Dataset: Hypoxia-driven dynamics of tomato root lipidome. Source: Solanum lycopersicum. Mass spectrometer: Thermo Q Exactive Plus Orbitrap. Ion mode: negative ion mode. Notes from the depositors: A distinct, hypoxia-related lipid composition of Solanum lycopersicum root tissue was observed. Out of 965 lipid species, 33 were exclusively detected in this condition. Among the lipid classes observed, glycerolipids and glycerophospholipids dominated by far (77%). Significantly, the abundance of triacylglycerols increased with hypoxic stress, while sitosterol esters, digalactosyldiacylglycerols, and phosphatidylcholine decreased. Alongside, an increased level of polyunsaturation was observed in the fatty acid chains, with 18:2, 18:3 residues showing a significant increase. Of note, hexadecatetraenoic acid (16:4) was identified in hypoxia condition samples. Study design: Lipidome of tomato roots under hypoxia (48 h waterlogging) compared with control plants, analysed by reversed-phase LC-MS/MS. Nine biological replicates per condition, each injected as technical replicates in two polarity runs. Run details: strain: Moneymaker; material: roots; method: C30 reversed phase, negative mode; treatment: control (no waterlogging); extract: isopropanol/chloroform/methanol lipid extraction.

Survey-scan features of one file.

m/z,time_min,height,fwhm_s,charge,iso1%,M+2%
583.1363,38.38,1.1e5,6,-,-,-
303.9134,38.38,9.5e4,6,-,-,-
316.9478,38.41,8.5e5,6,-,-,-
100.9245,38.41,3.2e5,5,-,-,-
101.9322,38.41,3.1e5,5,-,-,-
195.9914,38.41,2.6e5,8,-,-,-
332.9221,38.41,2.5e5,5,-,-,-
452.9228,38.41,2.1e5,5,-,-,-
520.9100,38.41,1.8e5,356,-,-,-
206.9419,38.41,1.6e5,238,-,-,-
400.9092,38.41,1.3e5,6,-,-,-
196.9463,38.41,1.3e5,5,-,-,-
328.9039,38.41,1.1e5,6,-,-,-
230.9864,38.41,8.9e4,13,-,-,-
260.9163,38.44,2.4e5,11,-,-,-
157.8999,38.44,2.2e5,8,-,-,-
262.9117,38.44,1.1e5,10,-,-,-
329.9017,38.44,1.0e5,10,-,-,-
149.9357,38.46,8.9e5,5,-,-,-
156.9800,38.46,8.4e5,6,-,-,-
125.9276,38.46,3.9e5,6,-,-,-
134.9204,38.46,2.9e5,6,-,-,-
176.9123,38.46,2.6e5,10,-,-,-
280.8983,38.46,2.4e5,6,-,-,-
113.0234,38.46,2.3e5,27,-,-,-
328.8103,38.46,2.0e5,5,-,-,-
116.9219,38.46,1.6e5,11,-,-,-
116.9689,38.46,1.5e5,22,-,-,-
226.9625,38.46,7.9e4,16,-,-,-
274.8959,38.49,9.0e5,6,-,-,-
131.9144,38.49,5.8e5,42,-,-,-
130.9277,38.49,5.4e5,14,-,-,-
228.9054,38.49,5.4e5,8,-,-,-
242.9057,38.49,4.9e5,6,-,-,-
312.8364,38.49,4.9e5,6,-,-,-
146.9206,38.49,4.1e5,11,-,-,-
128.9273,38.49,4.0e5,10,-,-,-
161.8930,38.49,2.8e5,24,-,-,-
101.9227,38.49,2.7e5,30,-,-,-
418.8762,38.49,2.5e5,6,-,-,-
275.8957,38.49,2.2e5,6,-,-,-
144.0655,38.49,2.2e5,666,-,-,-
160.9901,38.49,2.2e5,13,-,-,-
115.9160,38.49,2.0e5,6,-,-,-
115.9597,38.49,1.7e5,21,-,-,-
146.9302,38.49,1.7e5,10,-,-,-
160.9783,38.49,1.6e5,8,-,-,-
146.9380,38.49,1.5e5,11,-,-,-
161.9175,38.49,1.4e5,14,-,-,-
115.9405,38.49,1.3e5,10,-,-,-
144.9786,38.49,1.2e5,21,-,-,-
144.9273,38.49,1.2e5,37,-,-,-
159.9820,38.49,1.2e5,11,-,-,-
243.9058,38.49,1.1e5,6,-,-,-
272.9015,38.49,1.1e5,5,-,-,-
119.9329,38.49,9.3e4,10,-,-,-
132.9265,38.49,8.8e4,24,-,-,-
159.0393,38.49,8.7e4,18,-,-,-
202.9284,38.49,8.4e4,8,-,-,-
333.8559,38.52,7.2e5,10,-,-,-
334.8548,38.52,7.1e5,10,-,-,-
330.8570,38.52,5.5e5,11,1,18,71
335.8561,38.52,4.4e5,10,-,-,-
228.8534,38.52,3.3e5,8,-,-,-
235.0847,38.52,3.1e5,16,-,-,-
261.9141,38.52,2.8e5,13,-,-,-
246.8236,38.52,2.3e5,10,-,-,-
116.9677,38.52,1.8e5,10,-,-,-
115.9230,38.52,1.7e5,37,-,-,-
243.8239,38.52,1.4e5,10,-,-,-
116.9230,38.52,1.4e5,24,-,-,-
244.8228,38.52,1.4e5,11,-,-,-
116.8855,38.52,1.3e5,11,-,-,-
222.0304,38.52,9.2e4,16,-,-,-
415.8815,38.52,8.3e4,6,-,-,-
242.8232,38.52,8.3e4,6,-,-,-
187.8880,38.55,6.3e5,19,-,-,-
188.8870,38.55,6.2e5,18,-,-,-
184.8890,38.55,5.9e5,18,-,-,-
147.9201,38.55,5.0e5,70,-,-,-
160.8917,38.55,4.7e5,26,-,-,-
156.8938,38.55,4.5e5,26,-,-,-
159.8928,38.55,4.1e5,29,-,-,-
189.8882,38.55,4.1e5,16,-,-,-
192.8897,38.55,3.6e5,19,-,-,-
186.8873,38.55,3.5e5,19,-,-,-
236.0826,38.55,3.0e5,16,1,9,-
117.9237,38.55,2.8e5,139,-,-,-
164.8945,38.55,2.8e5,24,-,-,-
158.8921,38.55,2.3e5,14,-,-,-
115.9150,38.55,2.0e5,14,-,-,-
115.8781,38.55,1.7e5,14,-,-,-
146.8974,38.55,1.6e5,14,-,-,-
193.0377,38.55,1.5e5,32,-,-,-
161.8846,38.55,1.3e5,13,-,-,-
144.8967,38.55,1.2e5,13,-,-,-
144.8646,38.55,1.1e5,16,-,-,-
237.0803,38.55,1.0e5,21,-,-,-
159.8838,38.55,9.7e4,13,-,-,-
193.9307,38.55,9.6e4,13,-,-,-
140.8987,38.55,9.0e4,11,-,-,-
178.8875,38.55,8.9e4,26,-,-,-
245.8241,38.55,8.9e4,8,-,-,-
195.0328,38.55,8.0e4,21,-,-,-
103.9299,38.55,7.9e4,69,-,-,-
162.8924,38.57,6.6e5,27,-,-,-
240.8249,38.57,1.2e5,14,-,-,-
158.8851,38.57,1.0e5,13,-,-,-
143.8978,38.57,9.7e4,16,-,-,-
193.0274,38.57,8.0e4,27,-,-,-
158.9770,38.60,3.8e5,10,-,-,-
144.9280,38.60,1.1e5,62,-,-,-
194.8826,38.60,1.1e5,19,-,-,-
150.9334,38.60,9.6e4,101,-,-,-
362.8756,38.62,1.5e5,50,-,-,-
146.9221,38.65,7.2e5,21,-,-,-
115.9234,38.68,1.9e5,56,-,-,-
314.8609,38.68,7.9e4,19,-,-,-
130.9277,38.70,4.7e5,46,-,-,-
144.8657,38.76,1.1e5,46,-,-,-
115.8792,38.78,1.7e5,19,-,-,-
115.8795,38.86,1.5e5,13,-,-,-
193.9309,38.86,1.3e5,32,-,-,-
114.9327,38.89,8.2e5,30,-,-,-
100.9245,38.97,5.8e5,46,-,-,-
150.8885,38.97,1.2e5,30,-,-,-
112.9978,38.97,1.0e5,45,-,-,-
188.1001,38.97,9.4e4,24,-,-,-
115.9607,39.00,1.5e5,27,-,-,-
144.9164,39.02,1.4e5,46,-,-,-
112.9801,39.02,7.9e4,26,-,-,-
115.9150,39.05,1.6e5,32,-,-,-
132.8990,39.05,9.3e4,43,-,-,-
137.8906,39.05,8.9e4,11,-,-,-
115.8784,39.13,1.5e5,13,-,-,-
101.9227,39.29,1.3e5,56,-,-,-
144.9168,39.29,1.3e5,70,-,-,-
115.9236,39.34,1.7e5,72,-,-,-
144.9282,39.34,1.3e5,50,-,-,-
116.9237,39.37,1.2e5,97,-,-,-
144.9790,39.45,1.1e5,37,-,-,-
115.9248,39.45,8.0e4,27,-,-,-
130.9277,39.74,4.3e5,29,-,-,-
193.9309,39.74,1.2e5,54,-,-,-
115.8797,39.82,1.3e5,29,-,-,-
115.9159,39.90,1.5e5,16,-,-,-
130.9277,39.95,3.9e5,8,-,-,-
115.9594,39.98,1.4e5,14,-,-,-
115.9151,40.06,1.6e5,56,-,-,-
144.9168,40.06,1.3e5,54,-,-,-
115.8784,40.17,1.5e5,19,-,-,-
133.9223,40.20,8.9e5,25,-,-,-
100.9245,40.20,4.0e5,6,-,-,-
115.9149,40.20,1.5e5,14,-,-,-
134.9205,40.28,2.4e5,9,-,-,-
193.9308,40.35,9.8e4,30,-,-,-
144.8656,40.38,1.0e5,57,-,-,-
130.9277,40.40,4.5e5,36,-,-,-
100.9245,40.43,4.4e5,13,-,-,-
127.0388,40.43,9.6e4,81,-,-,-
133.9223,40.48,8.5e5,6,-,-,-
133.9223,40.59,8.7e5,13,-,-,-
130.9277,40.67,3.4e5,6,-,-,-
115.9152,40.67,1.4e5,43,-,-,-
